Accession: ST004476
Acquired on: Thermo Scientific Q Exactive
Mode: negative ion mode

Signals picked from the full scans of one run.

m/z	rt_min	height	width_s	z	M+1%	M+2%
430.316	7.24	2.1e5	13	-	-	-
918.008	7.24	1.7e5	11	-	-	-
841.334	7.24	1.5e5	14	-	-	-
837.672	7.24	1.5e5	18	-	-	-
732.998	7.24	1.2e5	2	-	-	-
110.917	7.24	8.6e5	42	-	-	-
426.988	7.24	7.2e5	20	-	-	-
146.967	7.24	7.0e5	39	-	-	-
514.993	7.24	5.2e5	21	3	81	-
553.991	7.24	4.3e5	17	-	-	-
979.346	7.24	3.8e5	21	1	30	-
640.332	7.24	3.2e5	17	-	-	-
496.327	7.24	3.2e5	6	-	-	-
429.651	7.24	3.2e5	16	-	-	-
800.007	7.24	3.1e5	17	-	-	-
587.329	7.24	2.7e5	20	-	-	-
820.337	7.24	2.2e5	3	-	-	-
624.661	7.24	2.0e5	6	-	-	-
546.488	7.24	1.9e5	21	-	-	-
728.005	7.24	1.6e5	24	-	-	-
930.761	7.24	1.6e5	17	2	117	-
976.682	7.24	1.4e5	3	-	-	-
170.024	7.24	1.4e5	11	-	-	-
925.010	7.24	1.4e5	6	-	-	-
589.992	7.24	1.4e5	17	-	-	-
639.002	7.24	1.3e5	5	-	-	-
430.982	7.24	1.3e5	1	-	-	-
891.507	7.24	1.3e5	12	-	-	-
182.022	7.24	1.2e5	11	-	-	-
513.995	7.25	6.0e5	24	-	-	-
487.494	7.25	5.9e5	34	-	-	-
496.993	7.25	5.2e5	21	1	24	-
481.323	7.25	4.8e5	17	-	-	-
274.482	7.25	4.5e5	21	-	-	-
642.329	7.25	4.3e5	8	-	-	-
409.320	7.25	4.3e5	17	-	-	-
405.992	7.25	4.3e5	22	-	-	-
782.340	7.25	3.6e5	14	1	24	-
408.655	7.25	3.6e5	15	-	-	-
479.325	7.25	3.3e5	4	-	-	-
518.655	7.25	3.2e5	12	-	-	-
550.662	7.25	3.2e5	18	-	-	-
482.654	7.25	3.1e5	16	-	-	-
804.002	7.25	3.0e5	8	-	-	-
447.984	7.25	2.5e5	14	-	-	-
216.981	7.25	2.5e5	9	-	-	-
692.004	7.25	2.4e5	6	-	-	-
873.340	7.25	2.2e5	17	-	-	-
519.320	7.25	2.1e5	7	-	-	-
945.342	7.25	1.7e5	8	-	-	-
675.001	7.25	1.7e5	15	-	-	-
787.665	7.25	1.6e5	20	-	-	-
703.500	7.25	1.6e5	9	-	-	-
904.758	7.25	1.3e5	6	-	-	-
448.649	7.25	1.2e5	9	-	-	-
784.668	7.25	1.2e5	3	-	-	-
694.001	7.25	8.0e5	17	-	-	-
838.671	7.25	6.1e5	17	-	-	-
552.659	7.25	5.9e5	17	-	-	-
500.987	7.25	5.6e5	22	-	-	-
517.323	7.25	5.0e5	17	-	-	-
551.328	7.25	4.7e5	16	-	-	-
458.995	7.25	4.5e5	30	-	-	-
659.331	7.25	4.3e5	16	-	-	-
597.494	7.25	3.9e5	26	-	-	-
462.323	7.25	3.7e5	20	-	-	-
433.492	7.25	3.2e5	20	-	-	-
765.338	7.25	3.2e5	13	-	-	-
386.480	7.25	2.7e5	20	-	-	-
623.330	7.25	2.6e5	7	-	-	-
586.663	7.25	2.4e5	13	-	-	-
661.329	7.25	2.4e5	6	-	-	-
678.330	7.25	2.3e5	8	-	-	-
731.001	7.25	2.2e5	19	-	-	-
424.991	7.25	1.7e5	10	-	-	-
254.970	7.25	1.6e5	20	-	-	-
927.674	7.25	1.6e5	3	-	-	-
273.484	7.25	1.3e5	21	-	-	-
464.486	7.25	1.3e5	15	-	-	-
919.007	7.25	1.2e5	6	-	-	-
877.757	7.25	1.2e5	4	-	-	-
822.335	7.25	1.1e5	10	-	-	-
544.491	7.26	3.8e5	21	-	-	-
943.012	7.26	2.5e5	17	2	95	-
946.506	7.26	2.0e5	7	-	-	-
836.508	7.26	1.8e5	18	-	-	-
392.984	7.26	1.8e5	8	-	-	-
698.661	7.26	1.7e5	6	-	-	-
478.660	7.26	1.6e5	16	-	-	-
892.006	7.26	1.6e5	12	-	-	-
729.003	7.26	1.5e5	18	-	-	-
805.332	7.26	1.2e5	24	-	-	-
252.973	7.26	8.8e5	28	-	-	-
443.324	7.26	2.9e5	14	-	-	-
483.319	7.26	2.3e5	6	-	-	-
572.989	7.26	1.8e5	18	-	-	-
917.010	7.26	1.3e5	4	-	-	-
467.981	7.26	1.2e5	21	-	-	-
695.332	7.27	7.8e5	18	-	-	-
693.335	7.27	5.4e5	16	-	-	-
413.980	7.27	3.9e5	22	-	-	-
278.477	7.27	2.0e5	20	-	-	-
838.338	7.27	1.9e5	5	-	-	-
749.001	7.27	1.6e5	7	-	-	-
328.982	7.27	1.5e5	22	-	-	-
841.999	7.27	1.5e5	6	-	-	-
749.665	7.27	1.2e5	2	-	-	-
130.957	7.27	6.3e5	208	-	-	-
463.654	7.27	4.9e5	17	-	-	-
697.329	7.27	3.7e5	16	-	-	-
598.493	7.27	3.2e5	25	-	-	-
486.495	7.27	2.4e5	22	-	-	-
764.672	7.27	2.2e5	20	-	-	-
411.317	7.27	2.2e5	20	-	-	-
983.340	7.27	2.1e5	19	-	-	-
704.499	7.27	1.9e5	5	-	-	-
818.341	7.27	1.6e5	3	-	-	-
128.999	7.27	1.5e5	31	-	-	-
695.665	7.27	1.4e5	6	-	-	-
520.985	7.27	1.2e5	9	-	-	-
702.501	7.27	1.1e5	5	-	-	-
392.318	7.28	2.4e5	2	-	-	-
942.677	7.28	1.6e5	3	-	-	-
72.963	7.28	1.5e5	4	-	-	-
928.339	7.28	1.2e5	6	-	-	-
932.257	7.28	1.2e5	5	-	-	-
917.510	7.28	2.0e5	15	-	-	-
733.995	7.28	1.2e5	4	-	-	-
410.485	7.28	1.1e5	4	-	-	-
766.004	7.29	4.0e5	5	-	-	-
568.995	7.29	3.6e5	22	-	-	-
593.499	7.29	1.3e5	5	-	-	-
835.508	7.29	1.3e5	5	-	-	-
543.492	7.29	4.7e5	21	-	-	-
317.162	7.29	2.8e5	7	-	-	-
607.659	7.29	2.0e5	15	-	-	-
70.965	7.29	1.8e5	4	-	-	-
141.031	7.29	1.2e5	4	-	-	-
143.029	7.29	1.1e5	4	-	-	-
357.481	7.30	1.5e5	19	-	-	-
926.343	7.30	1.5e5	2	-	-	-
945.341	7.30	1.5e5	3	-	-	-
106.041	7.31	8.6e5	2	-	-	-
129.032	7.31	5.7e5	30	-	-	-
786.001	7.31	2.2e5	22	-	-	-
70.927	7.33	1.5e5	3	-	-	-
124.991	7.33	5.5e5	8	-	-	-
137.001	7.33	1.4e5	5	-	-	-
166.018	7.33	1.4e5	8	-	-	-
130.996	7.35	1.2e5	9	-	-	-
152.002	7.35	1.2e5	8	-	-	-
128.035	7.37	2.6e5	33	-	-	-
112.999	7.38	1.5e5	96	-	-	-
99.009	7.39	1.6e5	5	-	-	-
132.954	7.39	2.9e5	206	-	-	-
198.954	7.39	1.4e5	12	-	-	-
200.931	7.39	1.3e5	28	-	-	-
96.922	7.40	3.0e5	31	-	-	-
154.934	7.40	1.3e5	25	-	-	-
116.972	7.41	6.3e5	20	-	-	-
208.934	7.41	3.7e5	4	-	-	-
88.004	7.41	2.5e5	98	-	-	-
210.931	7.41	1.8e5	5	-	-	-
152.936	7.41	1.7e5	25	-	-	-
118.969	7.42	2.1e5	17	-	-	-
142.998	7.42	6.5e5	4	-	-	-
159.905	7.42	6.4e5	4	1	8	9
140.986	7.42	3.1e5	8	-	-	-
164.839	7.42	2.3e5	4	-	-	-
162.842	7.42	2.2e5	4	-	-	-
220.971	7.42	1.5e5	8	-	-	-
276.075	7.42	1.4e5	7	-	-	-
122.025	7.42	1.2e5	6	-	-	-
171.139	7.43	4.6e5	392	-	-	-
176.981	7.43	3.2e5	19	-	-	-
110.976	7.43	1.4e5	12	-	-	-
94.965	7.44	4.5e5	27	-	-	-
240.099	7.44	2.8e5	12	-	-	-
150.056	7.44	1.8e5	14	-	-	-
256.039	7.44	1.3e5	5	-	-	-
110.025	7.44	1.2e5	12	-	-	-
131.035	7.44	5.8e5	21	-	-	-
243.098	7.44	3.2e5	5	-	-	-
255.822	7.44	1.8e5	4	-	-	-
257.819	7.44	1.7e5	4	-	-	-
330.918	7.44	1.7e5	7	1	23	40
200.033	7.44	1.7e5	12	-	-	-
191.019	7.44	1.5e5	12	-	-	-
272.034	7.44	1.5e5	5	-	-	-
96.962	7.44	1.4e5	8	-	-	-
189.034	7.44	1.4e5	4	-	-	-
281.014	7.44	1.2e5	5	-	-	-
276.977	7.44	1.1e5	4	-	-	-
87.045	7.45	5.9e5	84	-	-	-
340.080	7.45	1.7e5	7	-	-	-
110.926	7.45	1.6e5	11	-	-	-
309.043	7.45	1.4e5	6	-	-	-
150.886	7.45	1.1e5	15	-	-	-
168.066	7.46	8.8e5	13	-	-	-
186.924	7.46	4.0e5	5	-	-	-
